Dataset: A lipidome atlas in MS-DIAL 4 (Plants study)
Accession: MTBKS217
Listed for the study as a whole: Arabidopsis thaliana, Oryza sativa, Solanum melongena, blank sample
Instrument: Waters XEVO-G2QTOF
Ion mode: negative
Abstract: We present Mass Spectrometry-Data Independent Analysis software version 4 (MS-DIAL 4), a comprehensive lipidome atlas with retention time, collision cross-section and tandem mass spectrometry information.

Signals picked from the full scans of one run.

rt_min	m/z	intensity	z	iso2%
0.73	178.9804	7.0e2	-	-
0.73	577.2885	6.8e2	-	-
0.73	259.8186	3.4e2	-	-
0.74	101.9387	5.0e2	-	-
0.74	399.9353	2.6e2	-	-
0.74	210.9503	5.1e2	-	-
0.74	116.9280	3.8e2	-	-
0.74	640.2825	6.5e2	-	-
0.75	577.2842	8.1e2	-	-
0.76	144.8819	4.6e2	-	-
0.76	303.9402	4.1e2	-	-
0.76	624.2932	7.4e2	-	-
0.76	298.9995	2.9e2	-	-
0.76	229.8777	2.6e2	-	-
0.77	145.9273	3.5e2	-	-
0.77	341.0488	3.9e2	-	-
0.77	249.9784	2.5e2	-	-
0.77	256.9563	7.3e2	-	-
0.77	322.7135	4.4e2	-	-
0.77	191.0557	4.2e2	-	-
0.77	309.2065	3.8e2	-	-
0.77	694.3406	2.7e2	-	-
0.77	127.8696	2.5e2	-	-
0.78	261.8919	5.4e2	-	-
0.78	613.2653	5.2e2	-	-
0.78	106.0418	4.1e2	-	-
0.78	137.0069	3.1e2	-	-
0.80	693.3346	7.4e2	-	-
0.80	123.0541	2.8e2	-	-
0.80	308.0907	2.5e2	-	-
0.80	303.9351	3.0e2	-	-
0.80	257.8190	7.4e2	-	-
0.81	354.0884	3.7e2	-	-
0.81	318.7162	2.6e2	-	-
0.81	322.7186	5.4e2	-	-
0.81	320.7167	4.6e2	-	-
0.82	125.8731	4.3e2	-	-
0.82	694.3397	5.5e2	-	-
0.83	160.8415	3.2e2	-	-
0.83	229.8736	3.0e2	-	-
0.83	129.9375	4.9e2	-	-
0.83	309.2069	3.9e2	-	-
0.84	127.8684	2.7e2	-	-
0.84	339.9170	2.6e2	-	-
0.84	299.8705	2.4e2	-	-
0.84	137.0096	3.2e2	-	-
0.85	174.9537	2.4e2	-	-
0.86	256.9564	5.2e2	-	-
0.86	207.8357	2.8e2	-	-
0.87	187.9406	3.6e2	-	-
0.87	684.3052	3.2e2	-	-
0.87	229.8780	2.6e2	-	-
0.88	221.8405	7.9e2	-	-
0.88	782.1401	4.2e2	-	-
0.88	704.3232	4.1e2	-	-
0.88	733.2927	4.1e2	-	-
0.88	737.2383	3.9e2	-	-
0.88	148.0556	3.1e2	-	-
0.89	656.2812	7.7e2	-	-
0.89	221.8458	7.4e2	-	-
0.89	125.8737	2.6e2	-	-
0.90	735.2637	4.3e2	-	-
0.90	703.3304	4.3e2	-	-
0.90	704.3112	3.9e2	-	-
0.90	299.0046	3.4e2	-	-
0.90	780.1360	5.4e2	-	-
0.90	257.8183	4.9e2	-	-
0.90	695.3111	3.1e2	-	-
0.91	313.9684	2.8e2	-	-
0.92	764.2196	2.9e2	-	-
0.93	145.9260	4.1e2	-	-
0.93	129.9359	2.5e2	-	-
0.94	719.2302	7.3e2	-	-
0.94	695.4539	4.2e2	-	-
0.94	121.0431	4.2e2	-	-
0.94	263.8895	3.7e2	-	-
0.94	231.9326	3.1e2	-	-
0.94	679.3140	3.0e2	-	-
0.94	259.8171	2.8e2	-	-
0.95	744.1613	6.9e2	-	-
0.95	178.9779	5.4e2	-	-
0.95	746.1648	2.9e2	-	-
0.95	129.9359	2.5e2	-	-
0.96	656.2721	6.9e2	-	-
0.96	215.8695	2.7e2	-	-
0.97	125.8716	3.7e2	-	-
0.97	261.8910	3.2e2	-	-
0.97	363.9513	2.4e2	-	-
0.98	101.9376	3.0e2	-	-
0.99	210.9472	3.8e2	-	-
0.99	259.8188	3.7e2	-	-
0.99	223.8359	2.6e2	-	-
0.99	187.8604	2.4e2	-	-
0.99	256.9499	3.3e2	-	-
1.00	159.9784	2.5e2	-	-
1.00	522.2609	4.0e2	-	-
1.00	324.7145	2.7e2	-	-
1.00	160.8427	2.7e2	-	-
1.01	206.9753	7.6e2	-	-
1.01	106.0414	4.4e2	-	-
1.01	205.8401	3.8e2	-	-
1.01	197.8090	3.4e2	-	-
1.01	195.8095	3.3e2	-	-
1.01	107.0273	2.9e2	-	-
1.01	312.2251	2.4e2	-	-
1.02	257.8190	6.8e2	-	-
1.02	261.8914	4.4e2	-	-
1.02	322.7150	4.3e2	-	-
1.02	239.8983	2.7e2	-	-
1.03	146.9373	2.4e2	-	-
1.03	339.9150	2.4e2	-	-
1.03	593.2775	4.1e2	-	-
1.03	197.8105	2.5e2	-	-
1.03	612.1354	2.4e2	-	-
1.03	491.2576	7.4e2	-	-
1.03	101.9352	6.1e2	-	-
1.03	145.9280	4.9e2	-	-
1.03	299.8672	2.8e2	-	-
1.03	148.0494	2.6e2	-	-
1.04	210.9496	5.7e2	-	-
1.04	174.9576	2.8e2	-	-
1.04	523.2508	3.5e2	-	-
1.04	341.0521	3.3e2	-	-
1.05	311.2255	6.4e2	-	-
1.05	303.9436	4.3e2	-	-
1.05	124.0544	3.8e2	-	-
1.05	297.8718	3.5e2	-	-
1.05	259.8151	3.4e2	-	-
1.05	533.2821	2.5e2	-	-
1.05	549.2795	2.5e2	-	-
1.05	491.2469	5.6e2	-	-
1.05	578.2700	3.0e2	-	-
1.05	585.2032	2.5e2	-	-
1.06	322.7193	3.2e2	-	-
1.06	521.2532	8.0e2	-	-
1.06	162.8379	2.7e2	-	-
1.06	207.8395	2.5e2	-	-
1.07	297.8669	3.2e2	-	-
1.08	311.2202	6.6e2	-	-
1.08	125.8738	3.5e2	-	-
1.08	695.3475	2.7e2	-	-
1.08	146.9672	2.5e2	-	-
1.08	679.3194	5.1e2	-	-
1.09	146.9377	3.2e2	-	-
1.09	231.9295	2.6e2	-	-
1.09	116.9286	2.8e2	-	-
1.09	200.8551	2.7e2	-	-
1.09	191.0551	2.5e2	-	-
1.10	256.9560	5.7e2	-	-
1.10	136.0530	3.3e2	-	-
1.10	229.8756	2.9e2	-	-
1.10	205.8428	2.5e2	-	-
1.11	206.9747	4.9e2	-	-
1.11	148.0528	3.6e2	-	-
1.11	129.9367	3.6e2	-	-
1.11	679.3152	6.5e2	1	-
1.11	101.9372	4.8e2	-	-
1.11	178.9768	3.9e2	-	-
1.12	162.8372	3.3e2	-	-
1.12	145.9296	3.1e2	-	-
1.12	102.9306	2.4e2	-	-
1.13	320.7193	4.0e2	-	-
1.13	322.7137	2.8e2	-	-
1.13	341.0523	4.0e2	-	-
1.13	116.9295	3.5e2	-	-
1.14	124.0508	4.2e2	-	-
1.14	506.2570	2.6e2	-	-
1.15	174.9548	3.7e2	-	-
1.15	299.0028	3.7e2	-	-
1.15	207.8351	2.7e2	-	-
1.15	162.8425	2.5e2	-	-
1.15	505.2583	5.9e2	-	-
1.15	125.8713	3.4e2	-	-
1.15	191.0576	2.5e2	-	-
1.16	297.8709	4.6e2	-	-
1.16	261.8938	4.5e2	-	-
1.16	116.9265	3.7e2	-	-
1.16	671.4634	2.6e2	-	-
1.17	505.2641	7.3e2	-	-
1.17	101.9373	4.2e2	-	-
1.17	309.1731	2.9e2	-	-
1.17	178.9773	5.4e2	-	-
1.17	187.8613	4.9e2	-	-
1.17	322.7135	3.9e2	-	-
1.17	182.8372	2.9e2	-	-
1.18	293.2074	5.7e2	-	-
1.18	259.8146	3.2e2	-	-
1.18	351.0743	7.8e2	1	-
1.18	106.0396	4.5e2	-	-
1.18	229.8720	3.8e2	-	-
1.18	293.2129	6.0e2	-	-
1.18	195.8122	2.8e2	-	-
1.19	210.9526	3.6e2	-	-
1.19	146.9404	3.4e2	-	-
1.19	159.9792	2.9e2	-	-
1.19	297.8660	2.9e2	-	-
1.20	259.8203	2.7e2	-	-
1.21	320.7106	2.8e2	-	-
1.22	206.9720	4.8e2	-	-
1.22	833.3396	2.6e2	-	-
1.23	800.2242	6.6e2	1	-
1.23	256.9566	5.5e2	-	-
1.24	187.9424	4.6e2	-	-
1.24	763.3676	3.8e2	1	-
1.25	1351.7280	5.6e2	1	-
1.25	1397.7327	5.2e2	-	-
1.25	761.3771	5.1e2	-	-
1.25	836.2016	3.8e2	-	-
1.25	129.9346	3.2e2	-	-
1.25	1389.6906	2.4e2	-	-
1.26	795.2973	5.1e2	-	-
1.26	838.1951	4.2e2	-	-
1.26	1388.7134	3.4e2	-	-
1.27	564.3342	2.6e2	-	-
1.27	445.2351	2.5e2	-	-
1.28	794.2965	4.0e2	-	-
1.28	142.8842	3.0e2	-	-
1.28	145.9281	2.8e2	-	-
1.28	736.3958	2.6e2	-	-
1.28	137.0105	2.4e2	-	-
1.29	595.2886	7.8e2	-	-
1.29	106.0417	5.2e2	-	-
1.30	351.0724	5.4e2	-	-
1.30	261.8884	3.0e2	-	-
1.30	311.1701	7.0e2	-	-
1.30	231.9332	3.5e2	-	-
1.30	322.7230	3.3e2	-	-
1.31	101.9344	4.2e2	-	-
1.31	445.2401	3.4e2	-	-
1.33	197.8080	4.0e2	-	-
1.33	533.2984	4.6e2	-	-
1.33	195.8121	3.8e2	-	-
1.33	339.9132	3.5e2	-	-
1.34	579.2870	5.8e2	-	-
1.34	297.8706	4.2e2	-	-
1.34	574.1918	3.8e2	-	-
1.34	299.8674	3.3e2	-	-
1.35	353.0893	6.6e2	-	-
1.35	162.8382	4.9e2	-	-
1.35	148.0560	2.7e2	-	-
1.35	255.8220	8.2e2	-	-
1.35	574.1801	2.8e2	-	-
1.35	693.3331	5.2e2	-	-
1.36	322.7143	3.1e2	-	-
1.36	341.0491	3.0e2	-	-
1.36	145.9277	4.1e2	-	-
1.36	399.9289	2.6e2	-	-
1.37	299.8726	2.5e2	-	-
1.37	320.7162	4.7e2	-	-
1.37	116.9298	3.3e2	-	-
1.38	197.8124	3.4e2	-	-
1.38	102.9358	2.8e2	-	-
1.38	913.4760	3.8e2	1	-
1.39	299.8685	5.6e2	-	-
1.39	259.8179	4.4e2	-	-
1.39	231.9312	4.1e2	-	-
1.39	322.7213	3.2e2	-	-
1.39	305.9335	2.8e2	-	-
1.40	256.9595	2.8e2	-	-
1.40	137.0096	2.5e2	-	-
1.40	127.8687	2.4e2	-	-
1.40	758.3994	2.4e2	-	-
1.41	207.8365	3.0e2	-	-
1.41	205.8392	2.4e2	-	-
1.41	116.9267	5.4e2	-	-
1.41	351.0718	3.8e2	-	-
1.41	199.8067	4.7e2	-	-
1.41	144.8824	4.2e2	-	-
1.41	124.0520	3.3e2	-	-
1.43	197.8065	5.4e2	-	-
1.43	322.7121	4.2e2	-	-
1.43	297.8693	3.8e2	-	-
1.44	129.9359	3.2e2	-	-
1.44	263.8946	2.9e2	-	-
1.44	581.1850	7.2e2	-	-
1.45	116.9300	3.6e2	-	-
1.46	642.0998	3.7e2	-	-
1.46	571.1543	3.2e2	-	-
1.47	579.2275	5.1e2	-	-
1.47	640.1749	3.9e2	-	-
1.49	995.5722	6.6e2	-	-
1.49	676.1457	4.4e2	-	-
1.49	613.2386	3.2e2	-	-
1.50	638.1687	7.3e2	-	-
1.50	573.3270	5.3e2	-	-
1.51	674.1494	7.0e2	-	-
1.51	299.0011	2.8e2	-	-
1.52	536.2725	6.1e2	-	-
1.52	353.0917	4.7e2	-	-
1.54	740.3651	8.3e2	-	-
1.54	136.0508	4.1e2	-	-
1.54	837.3640	3.7e2	-	-
1.54	775.3570	3.6e2	-	-
1.55	206.9717	3.8e2	-	-
1.55	322.7188	3.6e2	-	-
1.55	160.8451	3.2e2	-	-
1.55	112.9854	2.5e2	-	-
1.56	231.9349	3.2e2	-	-
1.57	710.2607	4.7e2	-	-
1.57	1083.6644	4.5e2	-	-
1.57	129.9360	3.8e2	-	-
1.58	195.8174	3.2e2	-	-
1.61	576.2043	8.0e2	-	-
1.61	197.8110	5.0e2	-	-
1.61	582.1897	4.4e2	-	-
1.63	953.5686	7.5e2	-	-
1.63	299.8629	3.7e2	-	-
1.64	353.0887	3.8e2	-	-
1.66	775.3822	3.1e2	-	-
1.66	695.4771	2.7e2	-	-
1.66	200.8633	2.6e2	-	-
1.66	229.8773	5.9e2	-	-
1.67	199.8055	5.3e2	-	-
1.67	315.8294	2.9e2	-	-
1.67	320.7174	3.2e2	-	-
1.67	668.0576	3.1e2	-	-
1.68	351.0749	4.9e2	-	-
1.68	671.4557	2.6e2	-	-
1.68	195.8104	4.6e2	-	-
1.68	159.9788	3.4e2	-	-
1.68	279.8543	2.8e2	-	-
1.69	297.8691	4.5e2	-	-
1.69	182.8384	2.9e2	-	-
1.69	258.9070	2.8e2	-	-
1.69	110.0325	2.4e2	-	-
1.69	667.0679	4.5e2	-	-
1.70	255.8230	8.0e2	-	-
1.70	351.0703	5.1e2	-	-
1.70	249.9786	2.9e2	-	-
1.71	146.9371	2.7e2	-	-
1.71	263.8886	2.4e2	-	-
1.71	679.3554	6.0e2	-	-
1.71	324.7116	3.2e2	-	-
1.72	564.3403	5.1e2	-	-
1.72	101.9327	4.5e2	-	-
1.72	509.2842	4.0e2	-	-
1.72	695.4680	3.2e2	1	-
1.72	116.9309	3.2e2	-	-
1.73	178.9754	4.9e2	-	-
1.73	129.9373	2.8e2	-	-
1.73	351.0767	3.6e2	-	-
1.73	125.8742	2.6e2	-	-
1.73	671.4658	2.4e2	-	-
1.74	813.3593	5.2e2	1	-
1.74	148.0489	4.0e2	-	-
1.74	123.0558	3.4e2	-	-
1.74	145.9313	2.8e2	-	-
1.74	207.8379	2.6e2	-	-
1.74	689.3524	7.8e2	1	-
1.74	716.3750	7.8e2	1	-
1.74	255.8222	7.5e2	-	-
1.74	229.8744	4.1e2	-	-
1.74	669.4523	2.8e2	-	-
1.74	206.9729	2.4e2	-	-
1.75	299.8676	4.1e2	-	-
1.75	197.8108	3.3e2	-	-
1.75	297.8680	6.9e2	-	-
1.75	540.3331	3.4e2	-	-
1.75	159.9793	2.8e2	-	-
1.75	353.0931	5.6e2	-	-
1.76	101.9354	6.1e2	-	-
1.76	261.8952	4.1e2	-	-
1.76	263.8906	2.8e2	-	-
1.76	137.0088	2.5e2	-	-
1.76	259.8142	4.2e2	-	-
1.77	144.8820	3.7e2	-	-
1.77	145.9289	3.1e2	-	-
1.77	137.0372	2.6e2	-	-
1.77	320.7150	2.8e2	-	-
1.78	319.7681	2.8e2	-	-
1.78	195.8109	3.8e2	-	-
1.78	695.4597	3.7e2	-	-
1.78	197.8066	3.3e2	-	-
1.78	142.8810	3.6e2	-	-
1.78	256.9556	2.8e2	-	-
1.79	578.3229	3.5e2	-	-
1.79	159.9770	2.5e2	-	-
1.80	622.3431	4.6e2	-	-
1.80	351.0744	2.8e2	-	-
1.81	551.2985	3.6e2	-	-
1.83	769.4392	5.0e2	1	-
1.83	315.8342	3.4e2	-	-
1.84	297.8647	2.4e2	-	-
1.84	760.4052	2.4e2	-	-
1.85	297.8713	3.2e2	-	-
1.85	206.9693	2.5e2	-	-
1.86	115.9229	2.6e2	-	-
1.86	779.3742	5.3e2	-	-
1.86	142.8843	3.2e2	-	-
1.86	568.3493	3.9e2	-	-
1.87	715.3644	4.8e2	-	-
1.87	556.3191	3.9e2	-	-
1.87	839.3577	3.0e2	-	-
1.87	671.4618	2.8e2	1	-
1.88	142.8803	2.6e2	-	-
1.88	784.4081	2.6e2	-	-
1.88	129.9376	4.7e2	-	-
1.88	742.3872	2.9e2	-	-
1.88	761.4104	2.9e2	-	-
1.89	101.9341	6.7e2	-	-
